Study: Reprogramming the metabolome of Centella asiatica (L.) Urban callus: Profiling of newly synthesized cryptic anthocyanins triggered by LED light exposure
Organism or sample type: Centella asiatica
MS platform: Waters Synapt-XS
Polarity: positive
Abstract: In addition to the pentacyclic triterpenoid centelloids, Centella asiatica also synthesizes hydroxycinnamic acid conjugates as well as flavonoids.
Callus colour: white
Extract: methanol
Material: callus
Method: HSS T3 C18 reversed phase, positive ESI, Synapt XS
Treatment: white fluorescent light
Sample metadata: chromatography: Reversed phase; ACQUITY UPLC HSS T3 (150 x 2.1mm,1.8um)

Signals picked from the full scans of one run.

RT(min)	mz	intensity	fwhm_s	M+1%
12.30	645.306	2.4e2	2	-
12.30	389.215	3.4e2	3	-
12.30	171.161	2.8e2	2	-
12.30	627.298	2.8e2	4	-
12.32	866.393	6.6e2	2	38
12.32	224.146	3.5e2	8	-
12.32	420.202	3.4e2	3	-
12.32	227.111	2.9e2	3	-
12.32	601.330	2.5e2	2	-
12.34	599.325	2.4e2	2	-
12.34	539.342	2.6e2	4	-
12.34	401.189	2.3e2	3	-
12.34	539.356	2.6e2	2	-
12.35	419.131	8.0e2	3	-
12.35	599.293	2.3e2	3	-
12.35	839.387	2.3e2	1	-
12.35	586.286	2.5e2	3	-
12.36	597.285	4.6e2	2	43
12.36	417.187	2.3e2	6	-
12.36	611.342	6.9e2	3	-
12.36	567.263	2.9e2	3	-
12.36	250.139	2.7e2	2	-
12.36	420.132	2.5e2	2	-
12.37	585.281	4.7e2	4	-
12.37	171.164	3.4e2	14	-
12.37	387.170	2.8e2	3	-
12.37	293.158	2.6e2	3	-
12.37	597.267	3.0e2	3	-
12.37	280.116	3.2e2	4	-
12.37	612.328	2.3e2	1	-
12.38	247.189	7.8e2	4	-
12.38	899.377	2.6e2	2	52
12.38	579.345	3.3e2	3	-
12.39	561.335	2.8e2	3	-
12.39	616.291	2.6e2	5	-
12.39	601.331	7.0e2	3	-
12.39	575.320	5.0e2	3	-
12.39	327.243	2.6e2	4	-
12.39	575.311	6.4e2	2	36
12.39	610.350	5.9e2	2	-
12.40	345.254	3.4e2	3	-
12.40	602.331	2.5e2	2	-
12.41	668.435	3.0e2	3	-
12.42	481.152	5.2e2	3	-
12.42	401.189	4.9e2	5	27
12.42	405.116	5.2e2	1	36
12.42	280.123	2.4e2	6	-
12.44	224.146	3.3e2	14	-
12.44	174.142	2.4e2	16	-
12.44	865.386	3.7e2	3	-
12.45	444.296	5.2e2	3	-
12.45	466.283	4.2e2	3	-
12.47	249.132	4.2e2	4	-
12.47	439.805	3.4e2	1	46
12.47	540.150	2.8e2	3	34
12.48	358.204	2.5e2	1	-
12.48	835.381	5.8e2	2	-
12.49	1062.508	2.8e2	5	42
12.49	1061.474	3.7e2	5	-
12.50	1061.524	2.5e2	4	-
12.53	187.141	2.8e2	12	-
12.54	601.334	8.1e2	3	36
12.54	280.120	2.9e2	5	-
12.54	601.329	6.1e2	3	48
12.54	596.385	4.1e2	2	-
12.54	668.428	2.9e2	5	24
12.55	667.410	4.4e2	7	-
12.55	561.334	4.0e2	2	44
12.55	596.367	3.6e2	3	39
12.55	579.351	3.0e2	2	-
12.57	482.268	2.8e2	2	48
12.57	667.425	4.4e2	1	-
12.57	1061.474	4.4e2	3	-
12.57	460.290	3.1e2	2	-
12.57	1061.511	2.7e2	3	-
12.58	1061.457	2.9e2	4	-
12.59	527.332	4.5e2	2	-
12.59	1061.487	3.7e2	5	-
12.59	209.097	2.7e2	2	-
12.60	527.320	4.1e2	2	-
12.60	545.341	2.9e2	3	43
12.61	354.313	4.0e2	16	-
12.61	200.004	2.7e2	25	-
12.62	224.148	3.1e2	4	-
12.62	265.261	2.4e2	2	-
12.64	229.161	3.2e2	2	-
12.65	417.184	3.2e2	5	32
12.65	187.141	3.2e2	10	-
12.65	342.133	5.3e2	3	-
12.65	354.317	2.9e2	3	-
12.66	599.317	4.8e2	2	38
12.66	280.119	3.0e2	10	-
12.67	339.149	3.5e2	1	-
12.67	171.169	2.5e2	3	-
12.68	585.336	3.2e2	3	-
12.68	545.337	4.9e2	3	-
12.68	224.146	3.1e2	7	-
12.69	295.249	2.4e2	2	-
12.69	446.310	5.1e2	3	35
12.69	468.294	4.6e2	3	-
12.70	807.386	2.6e2	3	-
12.72	354.312	3.3e2	5	-
12.74	1006.577	2.7e2	3	-
12.75	615.310	3.7e2	2	35
12.76	545.339	7.3e2	3	36
12.77	351.282	3.3e2	3	20
12.77	984.587	2.6e2	4	66
12.77	1006.546	5.4e2	4	55
12.77	585.341	3.8e2	3	-
12.77	984.551	2.3e2	4	79
12.79	354.313	3.7e2	2	-
12.79	492.786	2.8e2	2	-
12.79	224.148	2.7e2	2	-
12.81	280.118	2.6e2	3	-
12.82	174.142	2.3e2	4	-
12.83	229.160	2.6e2	12	-
12.84	200.006	2.4e2	2	-
12.84	821.498	3.1e2	4	-
12.84	354.311	4.0e2	4	-
12.84	844.471	3.7e2	3	-
12.85	821.481	4.3e2	3	45
12.85	187.141	2.9e2	10	-
12.87	843.456	4.3e2	2	-
12.87	843.482	5.0e2	1	-
12.88	601.326	4.1e2	3	-
12.88	475.376	3.1e2	2	-
12.88	194.133	2.8e2	3	-
12.88	579.344	2.8e2	2	-
12.88	475.381	3.1e2	5	-
12.88	579.364	2.4e2	2	-
12.90	224.146	3.4e2	16	-
12.91	359.269	2.5e2	3	-
12.92	219.193	4.2e2	2	-
12.92	325.129	2.8e2	3	-
12.92	342.133	2.3e2	1	-
12.92	343.147	5.1e2	3	-
12.93	325.136	3.4e2	2	-
12.93	345.286	2.8e2	2	-
12.94	354.313	3.8e2	10	-
12.95	280.119	2.7e2	9	-
12.95	266.194	4.3e2	2	-
12.95	227.198	2.4e2	2	-
12.97	354.316	3.3e2	2	-
12.97	583.314	2.4e2	4	-
12.97	244.153	2.3e2	3	-
12.97	427.219	3.9e2	1	-
12.97	583.323	2.7e2	3	-
12.98	171.163	4.1e2	31	-
12.99	479.144	4.9e2	1	-
12.99	231.071	2.3e2	2	-
12.99	538.189	2.3e2	1	-
12.99	290.110	4.6e2	2	-
12.99	479.134	3.4e2	2	-
12.99	497.159	3.1e2	2	-
12.99	497.145	2.7e2	2	-
12.99	470.270	2.7e2	2	45
13.00	441.243	2.3e2	3	-
13.01	359.266	2.3e2	4	-
13.02	280.119	2.8e2	1	-
13.02	187.143	2.8e2	1	-
13.03	174.140	2.3e2	4	-
13.04	194.132	2.7e2	5	-
13.04	667.425	2.4e2	2	63
13.05	280.119	2.6e2	4	-
13.07	224.149	2.4e2	2	-
13.12	224.145	2.9e2	3	-
13.12	229.160	2.6e2	12	-
13.12	165.127	2.3e2	4	-
13.14	187.141	4.0e2	7	-
13.14	280.117	2.6e2	6	-
13.14	354.314	4.0e2	9	-
13.18	248.185	2.3e2	2	-
13.20	280.121	2.5e2	2	-
13.22	174.143	2.3e2	22	-
13.23	280.118	2.7e2	8	-
13.24	165.126	2.7e2	11	-
13.25	246.170	4.9e2	3	-
13.25	246.174	4.2e2	3	-
13.26	187.142	3.7e2	5	-
13.28	248.189	2.7e2	2	-
13.30	194.133	2.6e2	12	-
13.31	337.261	2.3e2	9	-
13.31	224.146	3.9e2	13	-
13.31	171.162	3.9e2	16	-
13.31	511.219	3.8e2	3	-
13.31	354.311	3.4e2	7	30
13.31	506.271	3.1e2	2	38
13.32	506.260	3.5e2	2	32
13.32	444.297	2.6e2	1	-
13.33	165.129	2.6e2	14	-
13.33	242.303	7.8e2	3	24
13.33	229.159	2.5e2	19	-
13.34	297.266	2.6e2	1	-
13.36	199.194	2.3e2	8	-
13.37	471.320	3.2e2	2	-
13.37	354.317	3.7e2	2	-
13.40	187.141	3.7e2	31	-
13.40	354.309	3.3e2	3	-
13.40	280.118	3.2e2	2	-
13.40	290.292	8.1e2	2	-
